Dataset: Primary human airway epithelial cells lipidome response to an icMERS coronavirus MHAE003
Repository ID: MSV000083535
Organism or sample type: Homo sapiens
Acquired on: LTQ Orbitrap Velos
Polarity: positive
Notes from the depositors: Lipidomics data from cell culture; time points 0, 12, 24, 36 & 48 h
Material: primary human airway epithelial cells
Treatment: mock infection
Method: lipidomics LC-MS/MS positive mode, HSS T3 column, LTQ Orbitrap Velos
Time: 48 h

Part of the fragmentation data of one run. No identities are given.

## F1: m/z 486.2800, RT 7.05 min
387.3702 [999]
210.2247 [456]
469.4510 [103]
100.1381 [93]
468.5307 [92]
211.0078 [87]
423.4579 [87]
426.4907 [74]
425.4608 [73]
441.4639 [67]

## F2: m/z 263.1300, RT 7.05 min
245.2070 [999]
149.1116 [737]
235.1886 [522]
189.1364 [421]
217.2034 [222]
177.1397 [179]
113.0917 [138]
201.1884 [130]
221.2098 [120]
203.1686 [104]

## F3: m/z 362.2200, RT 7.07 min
247.1660 [999]
292.2012 [423]
344.2329 [343]
291.1920 [339]
279.0476 [250]
248.1700 [198]
278.0641 [173]
99.0440 [121]
315.2277 [108]
97.0645 [87]

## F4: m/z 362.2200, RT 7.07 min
345.3630 [999]
123.1578 [291]
317.3865 [230]
299.3061 [209]
279.2843 [190]
248.2705 [155]
141.1726 [146]
330.3513 [142]
157.1889 [140]
181.1499 [119]

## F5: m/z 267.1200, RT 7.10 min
249.2723 [999]
121.1151 [433]
147.1066 [219]
105.1136 [166]
119.1224 [161]
129.1460 [110]
165.1968 [79]
113.1132 [72]
137.1140 [65]
169.1436 [63]

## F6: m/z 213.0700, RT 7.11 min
185.1648 [999]
195.2329 [739]
167.0863 [479]
153.1696 [253]
138.1322 [124]
125.1552 [31]
171.2199 [30]
112.1393 [22]
154.1077 [19]
97.1161 [14]

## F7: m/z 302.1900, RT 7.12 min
257.3251 [999]
270.1589 [359]
274.3102 [247]
228.2725 [195]
170.9990 [190]
166.1562 [180]
272.3245 [171]
170.0348 [149]
164.8008 [127]
293.9853 [116]

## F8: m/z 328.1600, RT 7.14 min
283.2832 [999]
311.3376 [364]
310.3717 [279]
245.1937 [127]
256.2657 [60]
293.3072 [59]
284.2697 [46]
264.7091 [30]
255.3007 [28]
252.2608 [26]

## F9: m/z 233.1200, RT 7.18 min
233.1171 [999]
215.1064 [397]
187.1115 [119]
149.0596 [116]
205.1220 [70]
159.0803 [44]
215.1438 [36]
111.0440 [30]
175.1116 [27]
173.0959 [26]

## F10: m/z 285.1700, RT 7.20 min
267.2691 [999]
225.2796 [241]
268.3268 [206]
266.3316 [134]
249.1994 [126]
243.2255 [100]
167.1533 [89]
209.2035 [81]
123.1114 [62]
143.1321 [58]

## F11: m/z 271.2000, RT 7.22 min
198.1668 [999]
253.2880 [905]
254.2496 [384]
114.1458 [281]
172.2159 [180]
198.9759 [140]
181.1262 [139]
229.2382 [138]
180.2235 [132]
142.1628 [131]

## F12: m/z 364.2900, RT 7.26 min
319.2014 [999]
277.1902 [914]
318.1813 [855]
336.1898 [576]
280.1657 [505]
346.1997 [465]
280.0609 [394]
314.1732 [191]
199.1508 [185]
130.1090 [161]

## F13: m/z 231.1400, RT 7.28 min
175.0862 [999]
203.2112 [963]
135.1224 [687]
189.1804 [644]
109.0855 [468]
213.2637 [440]
187.1506 [417]
149.1754 [309]
173.1877 [242]
161.1027 [139]

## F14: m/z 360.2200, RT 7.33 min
342.3495 [999]
277.2617 [423]
297.3545 [243]
343.2999 [223]
315.3249 [206]
286.2557 [90]
325.3617 [43]
278.2108 [33]
241.2984 [31]
296.2422 [30]

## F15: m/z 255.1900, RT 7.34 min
237.2950 [999]
195.2151 [145]
219.2357 [126]
154.1393 [109]
227.2194 [89]
209.2193 [52]
181.1534 [35]
223.2148 [35]
123.1479 [31]
140.1817 [27]

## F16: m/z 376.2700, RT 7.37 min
313.3079 [999]
295.2860 [451]
358.3783 [411]
359.4429 [128]
331.4010 [97]
296.1630 [58]
293.3238 [46]
155.0739 [39]
341.3278 [29]
157.1677 [28]

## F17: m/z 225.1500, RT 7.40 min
179.1989 [999]
165.1547 [547]
151.1556 [439]
169.1603 [342]
175.0604 [240]
193.1183 [240]
137.1642 [233]
139.1803 [163]
161.1530 [132]
163.1355 [124]

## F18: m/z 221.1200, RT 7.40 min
221.1170 [999]
193.0856 [630]
203.1064 [485]
177.0907 [118]
175.1115 [65]
121.0647 [36]
165.0908 [31]
149.0958 [31]
149.0595 [28]
137.0597 [26]

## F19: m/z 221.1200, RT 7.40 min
203.1591 [999]
193.1871 [178]
203.7815 [91]
165.1873 [83]
163.1817 [66]
175.1472 [66]
179.2201 [55]
99.0363 [54]
161.1617 [45]
151.1415 [32]

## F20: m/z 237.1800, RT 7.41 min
195.1176 [999]
115.1441 [232]
109.1375 [180]
193.2108 [169]
114.1049 [150]
137.1504 [129]
123.1113 [119]
209.2390 [110]
195.9196 [96]
169.1588 [74]

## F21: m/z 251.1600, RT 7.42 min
233.2495 [999]
123.1095 [404]
191.1679 [228]
215.1707 [187]
205.2055 [155]
167.1141 [141]
195.1847 [125]
209.2108 [102]
154.1227 [100]
175.1221 [89]

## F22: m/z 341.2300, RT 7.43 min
309.2891 [999]
323.3156 [411]
305.3095 [150]
281.2017 [115]
277.2870 [91]
253.2468 [73]
239.1526 [54]
324.3509 [34]
265.2634 [33]
240.1533 [32]

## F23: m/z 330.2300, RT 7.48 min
285.1993 [999]
270.3392 [839]
313.3424 [821]
267.3265 [429]
316.7317 [168]
251.1872 [164]
138.1452 [147]
298.2407 [139]
254.2049 [93]
207.2649 [88]

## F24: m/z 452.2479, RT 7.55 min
389.3735 [999]
407.3697 [416]
388.3596 [242]
434.4200 [178]
435.3601 [170]
406.3301 [156]
113.0890 [51]
394.3854 [44]
420.3803 [38]
407.9843 [30]

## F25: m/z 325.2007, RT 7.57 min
283.2956 [999]
293.3146 [994]
137.1808 [813]
179.1874 [516]
249.3109 [429]
237.2630 [365]
279.2289 [358]
141.1541 [349]
139.1803 [320]
121.1611 [283]

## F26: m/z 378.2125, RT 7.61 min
294.1357 [999]
294.1893 [669]
360.2623 [566]
303.1892 [370]
359.2518 [342]
277.1918 [329]
125.0959 [246]
123.0806 [242]
292.1996 [241]
97.0651 [231]

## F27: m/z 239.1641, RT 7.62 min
221.2149 [999]
222.2037 [298]
211.1605 [260]
137.0809 [183]
203.2581 [105]
182.2147 [68]
193.2316 [67]
140.1615 [66]
183.1089 [55]
195.2487 [54]

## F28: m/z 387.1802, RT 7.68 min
105.0982 [999]
281.2021 [587]
263.1698 [229]
127.0807 [180]
265.1872 [139]
119.0436 [76]
233.1137 [68]
245.1243 [61]
369.2784 [49]
145.0613 [45]

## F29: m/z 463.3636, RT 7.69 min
376.4323 [999]
454.5338 [167]
388.3623 [124]
446.4267 [102]
445.6859 [75]
387.3736 [66]
405.4984 [47]
377.3806 [44]
425.4044 [28]
444.7367 [22]

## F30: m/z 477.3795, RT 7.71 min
102.1285 [999]
376.3766 [793]
377.3694 [572]
378.3522 [116]
432.3670 [61]
364.4084 [54]
459.4533 [53]
348.3554 [47]
419.3840 [33]
337.3140 [31]

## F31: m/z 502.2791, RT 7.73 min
116.1043 [999]
442.2528 [195]
439.4906 [161]
485.4225 [133]
457.4645 [116]
484.5081 [116]
363.4240 [114]
387.3564 [111]
443.2191 [110]
389.4296 [89]

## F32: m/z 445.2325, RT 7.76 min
429.3022 [999]
164.9106 [217]
341.3529 [176]
258.9309 [173]
399.4233 [150]
282.1342 [143]
326.2485 [128]
375.4155 [126]
443.0274 [114]
84.1210 [113]

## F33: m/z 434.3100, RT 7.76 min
105.0698 [999]
106.0730 [512]
121.0646 [303]
376.2582 [244]
122.0681 [186]
107.0763 [130]
434.3114 [127]
147.0655 [43]
129.0546 [39]
389.1810 [36]

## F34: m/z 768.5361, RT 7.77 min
751.6611 [999]
738.7869 [917]
486.4722 [789]
732.5327 [556]
708.4567 [509]
220.0093 [480]
316.2606 [469]
542.6268 [457]
309.2933 [456]
554.3412 [414]

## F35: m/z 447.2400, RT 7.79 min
388.4124 [999]
387.2840 [678]
429.3966 [626]
431.2041 [488]
289.2355 [484]
402.4341 [431]
415.4803 [304]
406.9617 [173]
360.1537 [167]
353.4010 [158]

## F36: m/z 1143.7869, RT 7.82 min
290.8915 [999]
250.1011 [732]
352.3245 [554]
1084.7528 [539]
1050.5317 [528]
511.5427 [526]
1025.7596 [500]
539.3130 [478]
449.8899 [439]
878.7487 [434]

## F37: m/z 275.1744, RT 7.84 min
219.1901 [999]
257.2555 [374]
247.2689 [138]
218.2034 [120]
233.2905 [116]
217.2314 [107]
137.0903 [81]
229.2446 [55]
207.1790 [48]
215.2333 [38]

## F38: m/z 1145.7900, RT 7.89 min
1125.1755 [999]
821.2413 [753]
816.3467 [677]
544.4286 [668]
1025.4213 [662]
1071.5940 [634]
1128.4528 [628]
522.4157 [581]
1000.1371 [574]
1107.5895 [536]

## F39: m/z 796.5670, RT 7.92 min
765.4531 [999]
717.3340 [741]
422.2065 [692]
779.5399 [650]
739.7769 [577]
629.4225 [530]
767.5977 [525]
736.7627 [512]
623.7513 [501]
311.1888 [485]

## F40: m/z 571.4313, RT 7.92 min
124.1087 [999]
371.3499 [564]
195.1371 [272]
139.1369 [74]
376.4276 [59]
153.2007 [52]
122.1308 [44]
524.5716 [41]
331.2956 [39]
539.5690 [29]

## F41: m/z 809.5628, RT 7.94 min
434.3004 [999]
791.5818 [396]
416.3965 [257]
777.4982 [198]
435.2557 [163]
433.3587 [127]
415.2114 [114]
749.7029 [106]
751.5242 [93]
722.4313 [92]

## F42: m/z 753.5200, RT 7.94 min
377.2618 [999]
376.2590 [588]
378.2650 [511]
302.1722 [63]
163.7987 [56]
475.0755 [52]
92.1134 [51]
366.8259 [51]
118.0399 [49]
437.4574 [47]

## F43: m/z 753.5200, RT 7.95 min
377.4080 [999]
378.3951 [578]
376.4047 [535]
379.2176 [19]

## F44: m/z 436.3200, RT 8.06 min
377.3981 [999]
376.3516 [243]
419.3417 [239]
378.3388 [112]
418.4505 [90]
335.6877 [79]
391.4162 [52]
404.4361 [31]
334.3640 [25]
390.7852 [21]

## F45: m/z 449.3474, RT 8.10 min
376.3608 [999]
404.2629 [160]
377.3904 [100]
284.2281 [35]
283.2550 [33]
403.3816 [31]
431.3499 [27]
386.3763 [16]

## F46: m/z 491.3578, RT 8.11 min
116.1427 [999]
433.5132 [440]
377.4244 [160]
473.5154 [64]
483.0317 [35]
432.7080 [30]
428.5243 [27]
446.3924 [22]
431.5308 [15]
459.3639 [15]

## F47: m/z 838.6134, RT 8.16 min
751.8112 [999]
208.0939 [573]
653.8495 [418]
789.6382 [412]
821.7587 [342]
740.7454 [324]
631.8951 [318]
820.9485 [286]
806.6074 [279]
752.4683 [207]

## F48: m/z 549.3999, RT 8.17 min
531.5470 [999]
376.4320 [516]
174.1706 [164]
156.1855 [89]
532.4952 [25]
174.8112 [23]

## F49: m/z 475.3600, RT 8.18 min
376.2596 [999]
100.1122 [671]
475.3611 [138]
140.1433 [19]

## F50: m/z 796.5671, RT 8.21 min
779.2413 [999]
487.5231 [671]
764.4355 [538]
377.7019 [491]
708.6349 [469]
634.5665 [421]
561.3045 [409]
306.8951 [337]
234.1571 [295]
760.3307 [286]

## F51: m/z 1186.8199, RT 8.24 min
924.7279 [999]
1174.8173 [788]
1152.7981 [739]
640.4188 [678]
820.4342 [660]
1044.4968 [588]
522.3530 [529]
697.9990 [514]
1095.0797 [508]
779.0804 [481]

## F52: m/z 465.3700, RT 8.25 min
377.3925 [999]
378.4161 [884]
376.3716 [582]
447.4871 [187]
420.4769 [143]
446.8454 [110]
405.2770 [86]
419.4327 [70]
335.2357 [67]
391.4403 [37]

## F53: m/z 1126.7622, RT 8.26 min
1109.9731 [999]
799.9197 [605]
1109.0120 [538]
786.4111 [521]
871.5009 [502]
1112.5682 [355]
530.3823 [292]
282.8327 [287]
909.2853 [275]
856.5564 [261]

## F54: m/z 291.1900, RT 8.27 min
273.2991 [999]
209.2055 [481]
245.2466 [311]
274.2704 [310]
149.1112 [175]
233.2790 [164]
255.2951 [132]
263.2886 [112]
169.1849 [92]
217.2739 [74]

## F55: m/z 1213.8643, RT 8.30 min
1021.3214 [999]
417.7388 [890]
1155.0050 [819]
1196.1644 [781]
1125.9496 [720]
1109.8760 [704]
926.0387 [684]
929.7118 [679]
785.1454 [671]
1162.0675 [666]

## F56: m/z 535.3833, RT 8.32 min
517.5249 [999]
376.3645 [727]
160.1602 [120]
142.1127 [59]
516.7184 [35]
503.5026 [30]
377.2112 [27]
518.3685 [19]
353.4178 [13]
526.9788 [12]

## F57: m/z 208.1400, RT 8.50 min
190.2302 [999]
150.1585 [664]
125.1481 [399]
166.0711 [240]
176.9614 [145]
152.1597 [141]
192.8120 [136]
179.1552 [131]
176.1107 [107]
199.1062 [105]

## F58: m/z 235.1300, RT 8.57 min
217.2321 [999]
179.1319 [240]
217.8847 [146]
149.1438 [39]
113.0549 [33]
179.8282 [32]
135.1465 [18]
123.1461 [17]
165.1729 [14]
151.1572 [14]

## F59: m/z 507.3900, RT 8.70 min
395.4330 [999]
489.4268 [475]
376.4149 [285]
475.4892 [147]
490.5049 [146]
447.3797 [141]
420.4675 [127]
462.4666 [120]
444.5083 [117]
431.4255 [103]

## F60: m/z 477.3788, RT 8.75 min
376.3761 [999]
377.4070 [555]
209.1747 [229]
378.3639 [141]
459.3611 [61]
460.4388 [48]
432.4068 [37]
419.4062 [28]
414.3833 [23]
403.4203 [18]
